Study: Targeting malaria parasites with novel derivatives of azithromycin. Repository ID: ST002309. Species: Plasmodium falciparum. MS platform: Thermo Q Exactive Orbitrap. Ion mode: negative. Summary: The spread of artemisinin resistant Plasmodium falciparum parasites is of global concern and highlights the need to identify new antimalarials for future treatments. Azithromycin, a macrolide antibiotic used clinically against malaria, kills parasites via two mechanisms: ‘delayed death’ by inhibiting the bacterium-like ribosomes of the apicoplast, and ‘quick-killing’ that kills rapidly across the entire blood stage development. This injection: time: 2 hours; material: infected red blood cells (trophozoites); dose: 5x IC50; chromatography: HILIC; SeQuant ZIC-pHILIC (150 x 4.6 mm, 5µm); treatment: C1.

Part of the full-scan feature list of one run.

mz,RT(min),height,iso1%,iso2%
170.119,27.89,4.0e4,-,-
888.585,27.91,1.2e5,-,-
453.302,27.91,7.5e4,-,-
213.015,27.91,6.1e4,-,-
225.205,27.92,2.0e5,-,-
702.516,27.92,1.8e5,-,-
339.200,27.92,1.3e5,-,-
239.068,27.92,1.2e5,-,-
134.047,27.92,6.5e4,-,-
211.145,27.92,4.2e4,-,-
287.162,27.94,2.3e5,-,-
170.155,27.94,6.5e4,-,-
256.237,27.95,2.0e5,-,-
114.936,27.95,1.7e5,-,-
269.248,27.95,1.2e5,-,-
169.376,27.95,3.6e4,-,-
904.669,27.97,1.5e5,-,-
738.513,27.97,1.5e5,-,-
798.609,27.97,1.4e5,-,-
282.252,27.97,5.5e4,-,-
185.129,27.98,1.5e5,-,-
163.052,27.98,7.5e4,-,-
617.464,27.98,5.9e4,-,-
763.497,28.00,2.2e5,-,-
112.833,28.00,1.5e5,-,-
729.535,28.01,2.0e5,-,-
241.217,28.01,1.7e5,-,-
128.334,28.01,7.7e4,-,-
903.666,28.03,2.3e5,-,-
265.148,28.03,5.2e4,-,-
153.038,28.04,1.4e5,-,-
267.233,28.04,1.2e5,-,-
184.876,28.04,5.5e4,-,-
199.170,28.06,2.2e5,-,-
451.382,28.06,2.2e5,-,-
183.013,28.06,1.6e5,-,-
279.233,28.06,1.4e5,-,-
230.155,28.07,1.7e5,-,-
92.067,28.07,4.8e4,-,-
194.082,28.09,1.5e5,-,-
723.503,28.09,1.4e5,-,-
714.476,28.09,1.3e5,-,-
517.337,28.09,7.0e4,-,-
277.183,28.10,1.5e5,-,-
715.473,28.10,1.5e5,-,-
451.245,28.10,1.4e5,-,-
513.831,28.12,1.9e5,-,-
91.022,28.15,1.6e5,-,-
481.332,28.17,1.8e5,-,-
207.140,28.17,3.7e4,-,-
497.336,28.18,1.3e5,-,-
278.149,28.18,6.1e4,-,-
745.512,28.21,1.1e5,-,-
776.477,28.23,8.8e4,-,-
844.559,28.23,5.3e4,-,-
235.121,28.23,5.2e4,-,-
451.223,28.27,9.2e4,-,-
823.479,28.27,8.2e4,-,-
781.584,28.27,7.6e4,-,-
743.552,28.29,1.1e5,40,-
116.935,28.29,9.8e4,-,-
536.315,28.30,1.4e5,-,-
597.311,28.30,7.6e4,-,-
163.113,28.30,6.0e4,-,-
845.462,28.32,9.3e4,-,-
721.461,28.32,7.4e4,-,-
451.245,28.32,7.3e4,-,-
770.572,28.32,7.1e4,-,-
662.417,28.32,6.6e4,-,-
475.317,28.33,5.2e4,-,-
227.130,28.35,6.1e4,-,-
797.455,28.35,5.0e4,-,-
225.198,28.37,6.8e4,-,-
306.077,28.37,5.5e4,-,-
846.463,28.37,4.8e4,-,-
266.090,28.37,4.4e4,-,-
238.128,28.37,4.1e4,-,-
170.028,28.38,8.7e4,-,-
558.296,28.38,5.0e4,-,-
571.286,28.38,4.8e4,-,-
799.613,28.38,4.4e4,-,-
756.565,28.38,4.0e4,-,-
867.442,28.38,3.5e4,-,-
784.464,28.40,6.4e4,-,-
207.125,28.40,4.6e4,-,-
972.566,28.40,4.2e4,-,-
746.400,28.40,3.4e4,-,-
730.541,28.40,3.3e4,-,-
241.156,28.40,3.1e4,-,-
742.554,28.41,1.4e5,-,-
118.041,28.41,5.9e4,-,-
289.160,28.41,3.6e4,-,-
225.191,28.41,3.6e4,-,-
96.970,28.43,1.1e5,-,-
134.047,28.43,7.2e4,-,-
128.035,28.43,4.0e4,-,-
222.087,28.43,3.3e4,-,-
824.627,28.43,3.2e4,-,-
170.997,28.43,3.1e4,-,-
163.052,28.45,1.6e5,-,-
225.118,28.45,5.6e4,-,-
242.094,28.45,4.3e4,-,-
256.120,28.45,4.0e4,-,-
276.110,28.45,3.1e4,-,-
225.179,28.46,5.8e4,-,-
103.015,28.46,5.7e4,-,-
168.050,28.48,9.9e4,-,-
120.046,28.48,8.1e4,-,-
158.944,28.48,6.6e4,-,-
186.017,28.48,3.9e4,-,-
233.155,28.48,3.0e4,-,-
165.031,28.53,1.7e5,14,-
129.092,28.55,3.7e4,-,-
233.104,28.58,3.2e4,-,-
250.037,28.61,2.0e5,-,-
216.994,28.66,8.9e4,-,-
157.051,28.66,3.8e4,-,-
218.991,28.69,5.2e4,-,-
224.916,28.73,6.2e4,-,-
144.046,28.73,3.2e4,-,-
225.138,28.78,5.3e4,-,-
226.010,28.79,3.5e4,-,-
225.117,28.81,5.3e4,-,-
225.131,28.81,3.3e4,-,-
291.982,28.84,3.4e4,-,-
213.067,28.86,4.2e4,-,-
259.056,28.88,6.4e4,-,-
225.205,28.91,5.1e4,-,-
158.061,28.96,1.1e5,-,-
225.124,28.96,3.9e4,-,-
378.046,28.96,3.4e4,-,-
272.019,28.97,6.0e4,-,-
150.042,28.99,6.3e4,-,-
206.083,28.99,3.2e4,-,-
150.002,29.01,8.5e4,-,-
91.022,29.04,4.5e4,-,-
137.036,29.06,1.0e5,7,-
182.021,29.07,1.5e5,-,-
154.037,29.16,8.8e4,-,-
160.950,29.21,3.1e4,-,-
742.548,29.32,3.9e4,-,-
729.535,29.36,3.4e4,26,-
196.019,29.41,7.5e4,-,-
225.118,29.49,5.1e4,-,-
225.197,29.49,3.9e4,-,-
316.045,29.51,5.6e4,-,-
185.963,29.52,3.9e4,-,-
149.018,29.54,8.1e4,-,-
742.555,29.61,4.4e4,-,-
551.286,29.61,3.7e4,-,-
400.028,29.67,3.5e4,-,-
451.305,29.79,5.9e4,-,-
105.936,29.92,3.4e4,-,-
138.942,29.94,3.6e4,-,-
461.966,29.94,3.1e4,-,-
94.981,29.99,8.2e4,-,-
273.917,30.02,4.1e4,-,-
721.461,30.14,3.2e4,-,-
313.909,30.19,4.5e4,-,-
742.500,30.36,3.5e4,-,-
119.050,30.39,3.7e4,-,-
96.988,30.39,3.3e4,-,-
186.017,30.62,3.5e4,-,-
225.179,30.62,3.1e4,-,-
225.125,30.62,3.1e4,-,-
484.010,30.64,4.1e4,-,-
867.444,30.69,3.8e4,-,-
805.444,30.72,3.9e4,-,-
98.967,30.75,3.3e4,-,-
254.221,30.75,3.2e4,-,-
96.988,30.84,4.1e4,-,-
311.169,30.87,3.2e4,-,-
303.037,30.92,3.1e4,-,-
225.204,30.94,3.9e4,-,-
580.279,30.95,3.4e4,-,-
225.124,30.95,3.1e4,-,-
225.198,31.02,3.9e4,-,-
461.966,31.09,3.1e4,-,-
96.988,31.18,4.3e4,-,-
580.280,31.37,3.3e4,-,-
225.198,31.42,4.9e4,-,-
225.124,31.43,4.0e4,-,-
656.139,31.43,3.1e4,-,-
225.118,31.47,5.0e4,-,-
98.967,31.47,3.3e4,-,-
160.950,31.47,3.2e4,-,-
355.873,31.48,3.8e4,-,-
348.889,31.68,3.1e4,-,-
225.124,31.83,3.9e4,-,-
